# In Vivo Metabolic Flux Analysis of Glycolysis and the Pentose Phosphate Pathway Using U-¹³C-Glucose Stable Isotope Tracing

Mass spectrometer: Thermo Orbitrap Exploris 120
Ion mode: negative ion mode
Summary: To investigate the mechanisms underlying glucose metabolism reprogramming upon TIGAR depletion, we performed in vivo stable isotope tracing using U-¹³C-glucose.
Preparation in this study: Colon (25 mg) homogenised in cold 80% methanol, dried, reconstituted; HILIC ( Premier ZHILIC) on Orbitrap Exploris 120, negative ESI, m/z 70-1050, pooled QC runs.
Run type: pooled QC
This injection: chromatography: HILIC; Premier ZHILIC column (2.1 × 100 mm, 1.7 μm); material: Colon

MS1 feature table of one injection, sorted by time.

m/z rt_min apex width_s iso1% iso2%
172.958 4.14 6.8e5 4 - -
143.991 4.14 3.7e5 2 - -
116.972 4.14 3.4e5 4 - -
165.040 4.14 2.7e5 8 - -
117.929 4.14 2.5e5 8 - -
272.883 4.14 2.2e5 5 - -
116.929 4.15 1.9e6 4 - -
175.025 4.16 7.7e5 1 - -
124.007 4.16 7.0e5 3 - -
158.939 4.16 2.9e5 7 - -
116.929 4.16 2.0e6 1 - -
194.906 4.16 1.2e6 4 - -
116.972 4.16 3.6e5 3 - -
115.004 4.16 2.6e5 4 - -
116.047 4.16 2.1e5 2 - -
290.945 4.18 3.5e5 11 - -
175.025 4.19 1.9e6 2 - -
154.947 4.19 6.9e5 4 - -
191.020 4.19 3.7e5 2 - -
174.041 4.19 2.6e5 2 - -
165.040 4.19 3.9e5 2 - -
103.004 4.20 2.4e5 9 - -
173.009 4.20 9.4e5 5 - -
118.051 4.21 9.5e5 4 - -
259.013 4.21 5.5e5 9 8 5
142.999 4.21 1.1e6 5 - -
101.024 4.21 3.0e5 8 - -
174.041 4.21 2.9e5 5 - -
147.030 4.21 2.8e5 7 - -
75.009 4.22 1.0e6 3 - -
112.052 4.22 9.6e5 6 - -
118.051 4.22 1.1e6 4 - -
71.014 4.23 6.0e5 4 - -
89.024 4.23 1.5e6 5 - -
129.019 4.23 6.6e5 3 - -
165.040 4.23 6.0e5 3 - -
87.009 4.23 3.4e5 3 - -
191.020 4.23 5.4e5 4 - -
228.064 4.23 2.9e5 2 - -
209.030 4.23 2.1e5 4 - -
124.007 4.24 7.3e5 4 - -
129.019 4.24 6.4e5 2 - -
275.054 4.24 3.1e5 3 9 37
149.046 4.24 2.1e5 3 - -
73.030 4.25 2.3e5 17 - -
234.976 4.25 2.2e5 16 - -
156.028 4.26 6.2e5 1 6 -
116.972 4.26 2.2e5 2 - -
112.052 4.27 8.8e5 1 - -
239.077 4.27 6.1e5 4 10 -
112.988 4.27 2.8e5 2 - -
275.041 4.27 2.5e5 3 15 -
173.009 4.27 1.8e6 4 - -
165.040 4.27 6.2e5 2 - -
215.033 4.27 5.4e5 2 21 37
116.929 4.28 1.4e6 3 - -
129.019 4.28 9.2e5 2 - -
156.028 4.28 7.9e5 1 5 -
113.024 4.28 5.2e5 1 - -
161.046 4.28 4.9e5 4 - -
208.986 4.28 4.5e5 5 6 35
103.004 4.28 4.1e5 8 - -
117.019 4.28 2.1e5 10 - -
226.996 4.28 8.0e5 7 8 35
99.009 4.28 7.9e5 5 - -
187.098 4.28 3.5e5 2 - -
168.078 4.28 2.3e5 2 - -
320.034 4.28 2.1e5 2 - -
173.009 4.28 2.0e6 1 8 -
89.024 4.28 1.4e6 7 - -
75.009 4.28 1.0e6 2 - -
191.020 4.28 8.8e5 2 - -
88.040 4.28 7.9e5 3 - -
128.035 4.28 4.6e5 1 - -
345.087 4.28 3.0e5 3 - -
85.029 4.29 7.7e5 2 - -
112.988 4.29 3.2e5 2 - -
254.015 4.29 2.4e5 3 - -
167.044 4.29 2.1e5 2 - -
361.013 4.29 2.1e5 2 - -
227.065 4.29 8.9e5 2 - -
230.039 4.29 5.3e5 2 - -
257.078 4.29 3.1e5 1 - -
249.047 4.29 2.1e5 2 - -
242.076 4.30 2.6e5 2 - -
163.025 4.30 2.1e5 8 - -
447.061 4.30 2.0e5 1 - -
101.024 4.30 1.3e6 2 - -
329.087 4.30 3.6e5 2 - -
533.109 4.30 2.5e5 3 - -
679.178 4.30 2.2e5 2 - -
549.083 4.30 2.0e5 1 - -
133.014 4.31 1.3e6 5 - -
274.950 4.31 1.3e6 4 - -
256.940 4.31 9.6e5 5 - -
234.992 4.31 7.4e5 4 - -
481.164 4.31 3.6e5 2 - -
196.054 4.31 3.2e5 4 - -
343.076 4.31 1.6e6 4 - -
725.115 4.31 3.3e5 3 - -
620.310 4.31 2.1e5 7 - -
541.090 4.32 7.1e5 4 29 -
709.141 4.32 3.0e5 2 - -
85.029 4.32 1.9e6 3 - -
101.024 4.32 1.7e6 3 - -
127.004 4.32 1.2e6 4 9 -
129.019 4.32 1.1e6 4 - -
73.029 4.32 1.0e6 4 - -
191.020 4.32 8.8e5 3 - -
131.035 4.32 4.0e5 4 - -
421.075 4.32 3.5e5 2 - -
855.059 4.32 3.3e5 2 - -
177.041 4.32 2.8e5 4 - -
1005.036 4.32 2.5e5 2 - -
275.950 4.32 2.1e5 4 - -
203.087 4.33 1.9e6 3 - -
443.057 4.33 1.1e6 2 - -
128.035 4.33 9.8e5 6 - -
791.049 4.33 9.2e5 2 - -
201.071 4.33 7.5e5 3 - -
641.071 4.33 6.9e5 2 22 -
839.085 4.33 5.7e5 1 - -
801.015 4.33 3.7e5 2 - -
152.996 4.33 3.0e5 3 - -
459.031 4.33 3.0e5 2 - -
603.001 4.33 2.8e5 3 - -
989.063 4.33 2.4e5 2 - -
389.013 4.33 1.6e6 3 13 -
587.027 4.33 1.6e6 2 26 -
785.041 4.33 1.4e6 2 21 11
769.067 4.33 1.4e6 2 30 9
358.046 4.33 9.0e5 3 - -
807.023 4.33 8.2e5 2 40 -
109.041 4.33 6.3e5 3 - -
657.045 4.33 5.1e5 2 - -
739.104 4.33 4.8e5 3 - -
755.078 4.33 4.6e5 3 - -
134.047 4.33 3.8e5 14 - -
372.031 4.33 3.2e5 2 - -
157.014 4.33 3.1e5 3 - -
253.002 4.33 2.9e5 4 - -
822.996 4.33 2.5e5 3 - -
72.993 4.33 9.5e5 4 - -
351.057 4.33 7.3e5 2 - -
174.017 4.33 5.3e5 5 - -
83.014 4.33 4.9e5 5 - -
730.179 4.33 2.6e5 3 - -
395.021 4.34 5.2e5 3 30 -
593.035 4.34 3.2e5 2 - -
410.995 4.34 2.5e5 3 - -
344.079 4.34 2.4e5 5 - -
134.018 4.34 2.2e5 4 - -
557.064 4.34 3.5e5 3 - -
792.052 4.34 2.2e5 2 - -
563.072 4.35 2.8e5 2 - -
260.002 4.36 3.5e5 2 - -
395.116 4.36 2.7e5 2 - -
447.061 4.36 2.1e5 1 - -
173.009 4.37 1.2e6 1 7 -
112.052 4.37 9.0e5 7 - -
314.116 4.37 3.7e5 3 9 -
226.996 4.37 4.7e5 2 - -
290.945 4.37 2.9e5 2 - -
257.078 4.37 2.7e5 2 - -
203.020 4.37 2.6e5 2 - -
249.047 4.37 2.1e5 2 - -
71.014 4.37 1.8e6 1 - -
142.999 4.37 1.7e6 1 5 -
227.065 4.37 1.0e6 3 10 -
116.929 4.37 7.3e5 2 - -
99.009 4.37 4.6e5 7 - -
230.039 4.38 1.3e6 2 7 -
173.009 4.38 1.3e6 2 7 -
118.051 4.38 3.1e5 1 - -
167.044 4.38 3.0e5 4 - -
134.895 4.38 2.5e5 2 - -
154.947 4.38 2.1e5 3 - -
361.091 4.38 8.7e5 2 15 37
388.110 4.38 5.8e5 2 13 -
171.006 4.38 5.2e5 1 - -
142.999 4.39 1.2e6 2 - -
165.040 4.39 1.4e6 1 - -
124.007 4.39 3.5e5 5 - -
737.226 4.39 3.0e5 2 - -
398.120 4.40 7.5e5 5 - -
109.041 4.40 4.6e5 3 - -
78.959 4.40 4.5e5 1 - -
659.267 4.40 2.4e5 2 - -
175.072 4.40 2.2e5 3 - -
402.165 4.40 1.9e6 4 15 2
784.150 4.40 7.2e5 4 34 12
88.040 4.40 6.3e5 4 - -
671.197 4.40 3.9e5 5 - -
161.046 4.40 2.9e5 3 - -
168.989 4.40 2.7e5 18 - -
444.172 4.40 2.4e5 2 22 -
277.140 4.41 7.2e5 3 13 -
852.304 4.41 2.7e5 5 35 -
75.009 4.41 9.4e5 2 - -
112.052 4.41 9.0e5 4 - -
